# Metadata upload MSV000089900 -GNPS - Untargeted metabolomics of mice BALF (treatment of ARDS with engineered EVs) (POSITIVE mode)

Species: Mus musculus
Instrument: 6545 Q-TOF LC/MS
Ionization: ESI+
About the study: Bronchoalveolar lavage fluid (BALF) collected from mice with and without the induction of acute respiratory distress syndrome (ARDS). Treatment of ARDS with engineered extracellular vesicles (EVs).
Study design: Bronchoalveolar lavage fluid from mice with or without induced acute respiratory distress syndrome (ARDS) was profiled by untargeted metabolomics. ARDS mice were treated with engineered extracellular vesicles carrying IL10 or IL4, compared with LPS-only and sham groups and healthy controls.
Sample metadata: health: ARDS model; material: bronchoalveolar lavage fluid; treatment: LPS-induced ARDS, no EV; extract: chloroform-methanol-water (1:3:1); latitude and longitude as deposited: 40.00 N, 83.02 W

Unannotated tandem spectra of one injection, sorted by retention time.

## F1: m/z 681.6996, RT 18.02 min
strong (>30%): 681.6996
medium (5-30%): 313.3191 369.3818 370.3844
weak (<5%): 314.3236 658.1088 664.4539 665.4668 665.7505 669.0842

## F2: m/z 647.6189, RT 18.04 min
strong (>30%): 335.3034
medium (5-30%): 83.0471 147.0800 183.1169 201.0243 257.1339 299.1749 308.6829 335.1264 336.3069

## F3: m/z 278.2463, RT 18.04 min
strong (>30%): 84.9588 199.9099 213.9485 214.9167 216.9794 232.1342 245.9587 259.8828 261.2174
medium (5-30%): 260.8658

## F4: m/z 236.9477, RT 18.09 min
strong (>30%): 236.9503
medium (5-30%): 67.0531 84.9602 181.9728 204.8899 204.9676 205.0092 205.0587
weak (<5%): 205.0441 218.9325

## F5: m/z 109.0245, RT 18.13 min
strong (>30%): 109.0250
medium (5-30%): 76.9278 79.0135 84.9599 107.0065

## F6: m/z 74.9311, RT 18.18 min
strong (>30%): 74.9313
medium (5-30%): 65.9765 66.0048

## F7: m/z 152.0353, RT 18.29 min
strong (>30%): 119.9817 152.0392
medium (5-30%): 118.9881 133.9769 134.0331 135.9376 135.9656 142.9211
weak (<5%): 88.9514 95.9298

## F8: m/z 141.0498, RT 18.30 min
strong (>30%): 108.9556 109.0233 141.0508
medium (5-30%): 97.0512
weak (<5%): 76.9287 79.0140 112.9716 112.9853 127.0032 127.0353

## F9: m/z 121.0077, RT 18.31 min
strong (>30%): 88.9546 121.0067
medium (5-30%): 75.0031 89.0175 90.9503 91.0351 92.9648 93.0119 102.9728 103.0002

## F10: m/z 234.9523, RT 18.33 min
strong (>30%): 234.9517
medium (5-30%): 189.0411 190.9289 202.8983 202.9889 203.0041 203.0398 203.0564 216.9412 217.0444

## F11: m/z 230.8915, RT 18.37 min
strong (>30%): 198.9434 230.8910
medium (5-30%): 80.9502 156.8884 184.9932 198.9816 221.9012
weak (<5%): 180.9741 185.0130 212.9141

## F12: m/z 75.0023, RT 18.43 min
strong (>30%): 65.9760 75.0024

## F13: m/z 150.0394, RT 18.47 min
strong (>30%): 102.9475 117.9716 117.9875 119.9874 132.0273 150.0373
medium (5-30%): 84.9604 104.9630 116.9864 119.9514

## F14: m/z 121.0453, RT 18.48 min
strong (>30%): 88.9523 121.0447
medium (5-30%): 88.9654 89.0172 93.0123 103.0062
weak (<5%): 63.0276 86.9516 92.8985 111.9822

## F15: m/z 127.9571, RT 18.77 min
strong (>30%): 70.9788 84.9384 99.9340 100.0108 106.9584 127.9534
medium (5-30%): 71.9682 71.9831 84.9618 110.0291

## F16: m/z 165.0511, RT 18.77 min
strong (>30%): 56.9420 86.9533 88.9689 100.9315 103.0140 117.0291
medium (5-30%): 116.9943 119.0091 132.9020 146.9617

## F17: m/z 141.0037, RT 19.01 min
strong (>30%): 60.9559 79.0154 92.9432 94.9592 95.0095 107.0065 108.9749 122.9476 123.0012
medium (5-30%): 90.9052

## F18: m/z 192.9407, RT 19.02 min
strong (>30%): 84.9598
medium (5-30%): 62.9447 116.9612 120.9254 128.9666 136.9182 161.9543 172.9361 174.9743 192.9431

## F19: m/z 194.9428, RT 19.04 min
strong (>30%): 84.9589 130.9642 148.9565 150.9553 162.9562 176.9528
medium (5-30%): 162.9146 162.9906 176.9317 177.0313

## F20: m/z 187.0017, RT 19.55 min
strong (>30%): 84.9599 136.9341 138.9827 140.9581 168.9520 168.9882
medium (5-30%): 124.9641 149.9242 154.9727 154.9957

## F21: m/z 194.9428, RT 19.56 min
strong (>30%): 84.9594 176.9614
medium (5-30%): 102.9695 142.9483 148.9946 150.9648 155.9645 162.9549 166.9611 176.9002

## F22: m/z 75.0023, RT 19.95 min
strong (>30%): 75.0035
medium (5-30%): 60.9866 72.9385
weak (<5%): 65.9834

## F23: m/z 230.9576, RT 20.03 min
strong (>30%): 84.9606 156.8893 160.9440 180.9756 182.9368 198.9332
medium (5-30%): 166.9591 184.9254 185.8934 194.9095

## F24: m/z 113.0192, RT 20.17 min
strong (>30%): 84.9596 95.0093 113.0184
medium (5-30%): 64.9962 68.9810 76.9251 76.9655 85.0630 94.9394 96.9495

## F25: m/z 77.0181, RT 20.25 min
strong (>30%): 58.9692 67.9748 75.0019 77.0185
medium (5-30%): 58.9606 59.0051
weak (<5%): 59.6634 68.0172 74.2288

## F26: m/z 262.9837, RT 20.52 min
strong (>30%): 212.9460 226.9066 226.9232
medium (5-30%): 124.9022 139.9161 156.8913 164.9642 196.9501 216.9505 244.9451

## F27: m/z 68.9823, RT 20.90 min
strong (>30%): 56.9603 60.2455

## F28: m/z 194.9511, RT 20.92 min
strong (>30%): 176.9688 194.9535
medium (5-30%): 84.9603 130.9645 150.9631 162.9509 162.9929 166.9361 176.9127 177.0142

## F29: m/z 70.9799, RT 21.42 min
strong (>30%): 70.9805
weak (<5%): 50.0006 53.0360

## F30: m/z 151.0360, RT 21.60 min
strong (>30%): 73.0039 103.0138 104.9923 122.9485 132.9030
medium (5-30%): 84.9587 86.9556 88.9145 88.9680 133.0268

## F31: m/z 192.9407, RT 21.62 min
strong (>30%): 192.9402
medium (5-30%): 146.9756 149.0028 160.9806 174.9467 174.9655 174.9943
weak (<5%): 84.9585 161.0213 175.0253

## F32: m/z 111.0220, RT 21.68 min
strong (>30%): 93.0124 111.0225
medium (5-30%): 74.9308 75.0006 84.9600 92.9442 96.9483
weak (<5%): 88.9511 92.9706

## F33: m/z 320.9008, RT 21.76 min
strong (>30%): 320.8997
medium (5-30%): 302.3611 302.8884 302.9243 308.2051 312.3687
weak (<5%): 57.9161 264.8696 298.1954 311.3535

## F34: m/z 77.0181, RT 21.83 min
strong (>30%): 67.9756 75.0007 77.0151
medium (5-30%): 58.9699

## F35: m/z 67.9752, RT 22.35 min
strong (>30%): 58.9694 67.9747
medium (5-30%): 54.4954 59.4708

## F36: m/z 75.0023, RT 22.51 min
strong (>30%): 75.0018
medium (5-30%): 61.0279

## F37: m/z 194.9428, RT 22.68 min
strong (>30%): 84.9577 85.9435 130.9643 149.0129 162.9160 176.9656
medium (5-30%): 149.0571 162.9951 176.9150
weak (<5%): 131.0133

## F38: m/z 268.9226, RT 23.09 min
strong (>30%): 268.9208
medium (5-30%): 134.9473 232.9532 250.9132 250.9650 254.8999
weak (<5%): 136.0611 185.0400 232.8906 259.9659

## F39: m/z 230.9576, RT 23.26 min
strong (>30%): 198.9342 198.9852 213.0028 230.9587
medium (5-30%): 56.9629 112.8977 166.9564 180.9763 213.8804 214.9216

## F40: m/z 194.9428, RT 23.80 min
strong (>30%): 84.9603 130.9660 149.0021 149.9503 176.9642
medium (5-30%): 104.9443 146.1609 160.9265 181.9379 185.9252

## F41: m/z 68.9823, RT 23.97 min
strong (>30%): 56.9629
weak (<5%): 56.9901

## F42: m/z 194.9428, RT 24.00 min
strong (>30%): 84.9596 138.9635 150.9643 176.9608
medium (5-30%): 85.9641 109.0116 130.9469 148.9152 155.9453 166.9562

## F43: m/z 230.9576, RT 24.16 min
strong (>30%): 84.9595 180.9747
medium (5-30%): 138.8945 156.8897 167.0195 170.9159 170.9650 182.9350 194.9382 212.9440

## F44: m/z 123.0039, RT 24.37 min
strong (>30%): 123.0034
medium (5-30%): 86.9566 90.9046 95.0075 108.9319
weak (<5%): 72.9862 76.9959 80.9559 86.9910 94.9559

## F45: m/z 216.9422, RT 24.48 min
strong (>30%): 198.9307
medium (5-30%): 84.9596 124.9386 134.9369 138.9597 154.9236 154.9393 170.9359 180.9730 198.9781

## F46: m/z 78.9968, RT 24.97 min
strong (>30%): 60.9870 78.9964
medium (5-30%): 50.9896 58.9689
weak (<5%): 56.3074 61.0164 69.9801 72.7005 76.9991
